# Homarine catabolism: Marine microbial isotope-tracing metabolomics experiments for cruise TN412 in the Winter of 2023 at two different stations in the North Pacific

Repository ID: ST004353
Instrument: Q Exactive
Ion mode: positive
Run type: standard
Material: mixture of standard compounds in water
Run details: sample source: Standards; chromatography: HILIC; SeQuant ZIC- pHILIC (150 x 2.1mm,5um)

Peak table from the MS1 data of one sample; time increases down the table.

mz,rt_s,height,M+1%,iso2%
184.057,913,2.7e4,-,-
201.963,913,2.4e4,-,-
130.159,914,2.7e4,-,-
266.989,914,2.4e4,-,-
203.981,915,5.0e4,-,-
328.978,915,4.7e4,-,-
364.944,915,3.5e4,-,-
341.994,915,3.5e4,-,-
284.988,916,6.1e4,-,-
318.975,916,4.4e4,-,-
83.038,916,4.3e4,-,-
245.025,916,3.8e4,-,-
304.977,916,3.7e4,-,-
248.170,916,2.9e4,-,-
83.039,916,2.3e4,-,-
234.134,916,2.1e4,-,-
284.004,917,8.5e4,-,-
348.967,917,7.1e4,-,-
221.992,917,4.3e4,-,-
223.005,917,3.1e4,-,-
244.975,917,2.9e4,-,-
286.967,917,2.7e4,-,-
258.955,917,2.5e4,-,-
101.028,917,2.4e4,-,-
385.935,917,2.1e4,-,-
242.977,918,9.1e4,-,-
276.965,918,5.0e4,-,-
384.934,918,4.7e4,-,-
119.036,918,2.5e4,-,-
426.946,918,2.4e4,-,-
211.169,918,2.4e4,-,-
468.904,919,2.8e4,-,-
420.901,919,2.5e4,-,-
130.086,919,2.4e4,-,-
218.975,920,3.4e4,-,-
143.107,920,2.5e4,-,-
260.988,921,5.0e4,-,-
246.021,921,4.7e4,-,-
105.070,921,2.9e4,-,-
222.009,921,2.2e4,-,-
299.981,921,2.1e4,-,-
241.943,922,3.3e4,-,-
473.964,922,3.5e4,-,-
350.964,922,2.6e4,-,-
285.005,923,2.7e4,-,-
243.978,923,2.6e4,-,-
349.969,923,2.4e4,-,-
224.979,924,8.9e4,-,-
282.970,924,5.7e4,-,-
286.001,924,3.1e4,-,-
114.559,924,2.7e4,-,-
260.001,924,2.5e4,-,-
165.113,924,2.3e4,-,-
186.185,924,2.3e4,-,-
450.948,925,2.6e4,-,-
166.071,926,5.0e4,-,-
96.081,926,4.6e4,-,-
226.180,926,3.1e4,-,-
182.024,926,2.4e4,-,-
97.076,926,2.2e4,-,-
185.026,928,3.3e4,-,-
167.107,928,2.7e4,-,-
137.082,928,2.6e4,-,-
193.134,928,2.1e4,-,-
173.081,928,2.0e4,-,-
94.546,930,1.1e5,-,-
180.044,930,5.5e4,-,-
117.103,930,2.2e4,-,-
101.985,930,2.0e4,-,-
60.058,931,3.8e4,-,-
280.999,931,2.4e4,-,-
192.138,931,2.1e4,-,-
140.107,932,2.5e4,-,-
339.264,932,2.1e4,-,-
199.006,934,2.9e4,-,-
127.112,934,2.4e4,-,-
343.295,934,2.2e4,-,-
355.934,934,2.1e4,-,-
195.025,935,2.6e4,-,-
320.109,935,2.3e4,-,-
307.956,935,2.1e4,-,-
101.026,935,1.0e5,-,-
84.064,935,3.4e4,-,-
139.988,937,2.3e4,-,-
77.039,938,4.0e4,-,-
253.016,938,2.4e4,-,-
122.072,938,2.2e4,-,-
186.185,938,2.1e4,-,-
368.097,938,2.0e4,-,-
242.020,939,4.8e4,-,-
396.037,939,2.5e4,-,-
157.029,940,3.8e4,-,-
126.091,940,2.4e4,-,-
229.072,940,2.2e4,-,-
733.853,941,2.1e4,-,-
350.017,942,2.1e4,-,-
437.997,943,5.7e4,-,-
184.057,945,2.3e4,-,-
114.067,945,2.1e4,-,-
167.068,946,4.8e4,-,-
